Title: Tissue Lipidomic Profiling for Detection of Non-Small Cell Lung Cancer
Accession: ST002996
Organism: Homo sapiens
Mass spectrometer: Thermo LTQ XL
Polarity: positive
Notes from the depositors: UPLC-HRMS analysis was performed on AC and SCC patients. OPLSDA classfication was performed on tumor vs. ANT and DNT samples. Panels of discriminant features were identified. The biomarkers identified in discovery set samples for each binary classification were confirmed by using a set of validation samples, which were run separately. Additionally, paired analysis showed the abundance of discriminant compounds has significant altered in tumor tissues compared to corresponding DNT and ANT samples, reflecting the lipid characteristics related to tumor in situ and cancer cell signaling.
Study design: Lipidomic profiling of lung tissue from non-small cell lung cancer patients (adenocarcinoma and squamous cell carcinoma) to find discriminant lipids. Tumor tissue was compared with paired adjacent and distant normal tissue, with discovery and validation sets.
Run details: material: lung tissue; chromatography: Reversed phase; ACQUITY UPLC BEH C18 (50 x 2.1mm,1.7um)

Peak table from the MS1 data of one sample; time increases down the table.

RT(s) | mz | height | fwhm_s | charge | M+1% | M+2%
801 | 864.684 | 6.6e6 | 13 | 1 | 62 | -
801 | 762.636 | 3.6e6 | 10 | 1 | 65 | -
801 | 819.594 | 1.9e6 | 37 | - | - | -
801 | 813.559 | 1.6e6 | 12 | - | - | -
801 | 638.608 | 1.5e6 | 11 | - | - | -
801 | 845.669 | 1.3e6 | 18 | - | - | -
801 | 733.559 | 8.8e5 | 29 | - | - | -
801 | 665.627 | 6.3e5 | 18 | - | - | -
801 | 610.591 | 6.3e5 | 11 | - | - | -
801 | 184.078 | 6.1e5 | 9 | - | - | -
802 | 704.666 | 3.9e6 | 15 | 1 | 68 | -
802 | 632.634 | 3.0e6 | 12 | 1 | 58 | -
802 | 771.639 | 2.9e6 | 14 | - | - | -
802 | 786.656 | 1.9e6 | 9 | - | - | -
802 | 798.634 | 1.7e6 | 34 | - | - | -
802 | 262.253 | 8.9e5 | 10 | - | - | -
802 | 161.862 | 7.9e5 | 11 | - | - | -
802 | 787.073 | 7.2e5 | 6 | - | - | -
803 | 664.587 | 8.0e6 | 11 | 1 | 46 | 15
803 | 758.603 | 2.9e6 | 18 | 1 | 45 | -
803 | 846.701 | 2.1e6 | 3 | - | - | -
803 | 776.559 | 1.7e6 | 11 | - | - | -
803 | 274.092 | 1.7e6 | 12 | - | - | -
803 | 682.634 | 1.7e6 | 14 | 1 | 65 | -
803 | 642.580 | 1.4e6 | 10 | - | - | -
803 | 795.688 | 1.3e6 | 12 | - | - | -
803 | 848.654 | 1.2e6 | 20 | - | - | -
803 | 814.336 | 1.1e6 | 19 | - | - | -
803 | 773.589 | 1.0e6 | 5 | - | - | -
803 | 684.203 | 1.0e6 | 53 | 1 | 66 | -
803 | 366.139 | 8.9e5 | 7 | - | - | -
803 | 612.557 | 8.1e5 | 20 | - | - | -
804 | 808.665 | 7.0e6 | 19 | - | - | -
804 | 818.591 | 3.9e6 | 32 | - | - | -
804 | 719.577 | 3.5e6 | 28 | - | - | -
804 | 672.628 | 3.4e6 | 10 | 1 | 45 | -
804 | 818.684 | 3.3e6 | 9 | - | - | -
804 | 920.637 | 2.2e6 | 11 | 1 | 59 | -
804 | 832.693 | 2.0e6 | 9 | 1 | 68 | -
804 | 859.623 | 2.0e6 | 14 | - | - | -
804 | 831.698 | 1.9e6 | 15 | - | - | -
804 | 890.700 | 1.5e6 | 10 | - | - | -
804 | 678.650 | 1.5e6 | 12 | - | - | -
804 | 825.686 | 1.5e6 | 15 | - | - | -
804 | 699.256 | 1.2e6 | 6 | - | - | -
804 | 890.659 | 8.5e5 | 10 | - | - | -
804 | 753.642 | 6.9e5 | 20 | - | - | -
804 | 738.588 | 6.4e5 | 18 | - | - | -
806 | 630.617 | 7.1e6 | 39 | 1 | 38 | -
806 | 796.621 | 6.3e6 | 28 | 1 | 45 | -
806 | 672.593 | 4.8e6 | 7 | 1 | 38 | -
806 | 668.594 | 4.1e6 | 13 | 1 | 47 | -
806 | 912.708 | 2.8e6 | 8 | 1 | 58 | -
806 | 770.566 | 2.6e6 | 31 | 1 | 40 | -
806 | 652.623 | 2.3e6 | 17 | 1 | 65 | 51
806 | 1110.787 | 1.9e6 | 5 | 1 | 63 | -
806 | 627.535 | 1.7e6 | 28 | - | - | -
806 | 626.608 | 1.6e6 | 13 | - | - | -
806 | 861.678 | 1.5e6 | 17 | 1 | 71 | -
806 | 745.622 | 1.4e6 | 8 | - | - | -
806 | 976.729 | 1.2e6 | 8 | - | - | -
806 | 731.607 | 1.0e6 | 29 | - | - | -
806 | 777.616 | 9.2e5 | 13 | - | - | -
806 | 632.597 | 8.9e5 | 13 | - | - | -
806 | 761.646 | 8.8e5 | 15 | - | - | -
806 | 916.677 | 6.9e5 | 8 | - | - | -
806 | 684.568 | 6.8e5 | 9 | - | - | -
806 | 291.216 | 6.6e5 | 12 | - | - | -
807 | 749.624 | 6.3e6 | 17 | 1 | 30 | -
807 | 744.590 | 4.6e6 | 12 | 1 | 50 | -
807 | 655.566 | 2.8e6 | 10 | 1 | 56 | -
807 | 663.573 | 2.6e6 | 11 | - | - | -
807 | 784.615 | 2.5e6 | 17 | - | - | -
807 | 820.621 | 1.9e6 | 8 | 1 | 58 | -
807 | 632.570 | 1.5e6 | 7 | - | - | -
807 | 688.587 | 1.5e6 | 20 | - | - | -
807 | 100.299 | 1.4e6 | 7 | - | - | -
807 | 756.554 | 1.2e6 | 7 | - | - | -
807 | 698.255 | 1.2e6 | 11 | - | - | -
807 | 650.608 | 1.2e6 | 14 | - | - | -
807 | 391.284 | 1.1e6 | 18 | - | - | -
807 | 606.581 | 9.7e5 | 8 | - | - | -
807 | 782.569 | 9.2e5 | 28 | - | - | -
807 | 777.561 | 8.6e5 | 15 | - | - | -
807 | 633.603 | 7.9e5 | 5 | - | - | -
807 | 804.578 | 7.4e5 | 21 | - | - | -
807 | 769.591 | 6.2e5 | 8 | - | - | -
807 | 836.544 | 6.1e5 | 10 | - | - | -
809 | 748.583 | 8.1e6 | 16 | 1 | 50 | 16
809 | 604.602 | 5.3e6 | 9 | 1 | 42 | -
809 | 747.609 | 4.3e6 | 28 | - | - | -
809 | 794.605 | 3.4e6 | 17 | - | - | -
809 | 849.707 | 2.3e6 | 7 | - | - | -
809 | 670.634 | 2.3e6 | 10 | 1 | 36 | -
809 | 832.664 | 1.8e6 | 12 | - | - | -
809 | 728.558 | 1.4e6 | 32 | - | - | -
809 | 716.618 | 1.4e6 | 10 | - | - | -
809 | 905.592 | 7.8e5 | 10 | - | - | -
809 | 884.637 | 7.0e5 | 7 | - | - | -
809 | 100.410 | 6.6e5 | 5 | - | - | -
810 | 1122.788 | 3.8e6 | 8 | 1 | 56 | -
810 | 806.649 | 2.9e6 | 9 | 1 | 53 | -
810 | 796.584 | 2.4e6 | 35 | - | - | -
810 | 778.575 | 2.0e6 | 34 | - | - | -
810 | 794.566 | 2.0e6 | 22 | 1 | 57 | -
810 | 636.629 | 1.4e6 | 5 | - | - | -
810 | 508.545 | 1.2e6 | 27 | - | - | -
810 | 203.922 | 9.8e5 | 6 | - | - | -
810 | 738.544 | 6.8e5 | 10 | - | - | -
810 | 256.263 | 6.5e5 | 8 | - | - | -
811 | 837.678 | 5.2e6 | 9 | - | - | -
811 | 592.603 | 3.6e6 | 7 | - | - | -
811 | 928.715 | 1.5e6 | 8 | 1 | 81 | -
811 | 687.628 | 1.2e6 | 11 | - | - | -
811 | 816.577 | 9.7e5 | 10 | - | - | -
811 | 836.701 | 9.5e5 | 5 | - | - | -
811 | 698.607 | 8.7e5 | 10 | - | - | -
812 | 830.662 | 8.8e6 | 10 | 1 | 49 | -
812 | 102.092 | 5.4e6 | 29 | - | - | -
812 | 858.637 | 4.4e6 | 6 | 1 | 55 | -
812 | 745.557 | 2.1e6 | 35 | - | - | -
812 | 654.639 | 1.7e6 | 6 | - | - | -
812 | 948.732 | 1.7e6 | 9 | 1 | 52 | -
812 | 822.635 | 1.6e6 | 21 | - | - | -
812 | 719.630 | 1.5e6 | 32 | - | - | -
812 | 717.622 | 7.3e5 | 9 | - | - | -
813 | 103.112 | 7.4e6 | 31 | - | - | -
813 | 898.651 | 6.1e6 | 10 | 1 | 46 | -
813 | 842.717 | 5.1e6 | 8 | 1 | 22 | -
813 | 774.637 | 5.1e6 | 17 | 1 | 60 | -
813 | 804.646 | 4.4e6 | 7 | 1 | 80 | -
813 | 896.636 | 3.5e6 | 13 | 1 | 71 | -
813 | 906.689 | 3.0e6 | 7 | 1 | 67 | -
813 | 661.611 | 3.0e6 | 9 | 1 | 46 | -
813 | 814.625 | 2.5e6 | 6 | - | - | -
813 | 596.597 | 2.5e6 | 13 | 1 | 50 | -
813 | 623.617 | 2.2e6 | 13 | - | - | -
813 | 868.605 | 1.8e6 | 18 | 1 | 47 | -
813 | 652.657 | 1.3e6 | 8 | - | - | -
813 | 269.211 | 6.8e5 | 14 | - | - | -
814 | 666.639 | 7.7e6 | 13 | 1 | 43 | -
814 | 813.619 | 2.5e6 | 19 | - | - | -
814 | 577.519 | 8.8e5 | 34 | - | - | -
814 | 853.649 | 8.0e5 | 14 | - | - | -
816 | 102.092 | 5.6e6 | 15 | - | - | -
816 | 200.418 | 2.7e6 | 10 | - | - | -
816 | 822.681 | 2.2e6 | 9 | - | - | -
816 | 859.730 | 2.0e6 | 10 | - | - | -
816 | 881.677 | 1.7e6 | 9 | - | - | -
816 | 840.574 | 1.6e6 | 42 | - | - | -
816 | 200.669 | 1.2e6 | 9 | - | - | -
816 | 657.579 | 1.1e6 | 8 | - | - | -
816 | 803.308 | 9.2e5 | 7 | - | - | -
816 | 101.096 | 8.2e5 | 20 | - | - | -
818 | 590.587 | 9.2e6 | 10 | 1 | 45 | -
818 | 960.734 | 4.0e6 | 10 | 1 | 51 | -
818 | 861.653 | 1.1e6 | 8 | - | - | -
818 | 842.590 | 7.2e5 | 18 | - | - | -
818 | 130.159 | 5.5e5 | 7 | - | - | -
819 | 366.139 | 1.6e6 | 13 | - | - | -
819 | 812.542 | 1.4e6 | 13 | - | - | -
819 | 709.644 | 1.3e6 | 17 | - | - | -
819 | 801.050 | 1.1e6 | 10 | - | - | -
819 | 601.519 | 9.8e5 | 14 | - | - | -
819 | 722.648 | 9.4e5 | 35 | - | - | -
820 | 660.628 | 7.0e6 | 11 | 1 | 49 | -
820 | 648.592 | 4.5e6 | 9 | 1 | 28 | -
820 | 631.565 | 4.1e6 | 12 | 1 | 38 | -
820 | 882.689 | 3.2e6 | 11 | 1 | 61 | -
820 | 944.708 | 2.9e6 | 12 | 1 | 75 | -
820 | 674.607 | 1.7e6 | 15 | 1 | 51 | -
820 | 678.640 | 1.2e6 | 14 | - | - | -
820 | 587.595 | 9.7e5 | 6 | - | - | -
820 | 748.543 | 7.1e5 | 14 | - | - | -
820 | 337.274 | 5.8e5 | 11 | - | - | -
821 | 640.623 | 5.9e6 | 12 | 1 | 44 | 60
821 | 812.697 | 5.5e6 | 7 | - | - | -
821 | 638.608 | 3.8e6 | 9 | 1 | 54 | -
821 | 692.667 | 2.3e6 | 9 | 1 | 47 | -
821 | 900.684 | 2.2e6 | 10 | 1 | 77 | -
821 | 760.640 | 2.1e6 | 23 | - | - | -
821 | 630.579 | 1.8e6 | 9 | - | - | -
821 | 613.557 | 1.2e6 | 17 | - | - | -
821 | 682.611 | 1.1e6 | 9 | - | - | -
821 | 280.263 | 9.7e5 | 9 | - | - | -
821 | 653.548 | 9.0e5 | 8 | - | - | -
821 | 930.730 | 8.9e5 | 8 | - | - | -
821 | 712.607 | 8.7e5 | 34 | - | - | -
821 | 755.623 | 7.1e5 | 13 | - | - | -
821 | 100.522 | 7.0e5 | 15 | - | - | -
821 | 673.572 | 6.7e5 | 5 | - | - | -
822 | 579.534 | 8.5e6 | 9 | 1 | 37 | -
822 | 680.480 | 8.3e6 | 28 | 1 | 52 | 15
822 | 614.571 | 7.6e6 | 8 | 1 | 46 | 10
822 | 918.693 | 7.2e6 | 9 | 1 | 65 | -
822 | 656.595 | 6.2e6 | 9 | 1 | 34 | -
822 | 856.676 | 5.5e6 | 17 | 1 | 66 | 19
822 | 780.633 | 2.8e6 | 28 | 1 | 55 | -
822 | 313.273 | 2.2e6 | 9 | - | - | -
822 | 703.546 | 1.9e6 | 15 | - | - | -
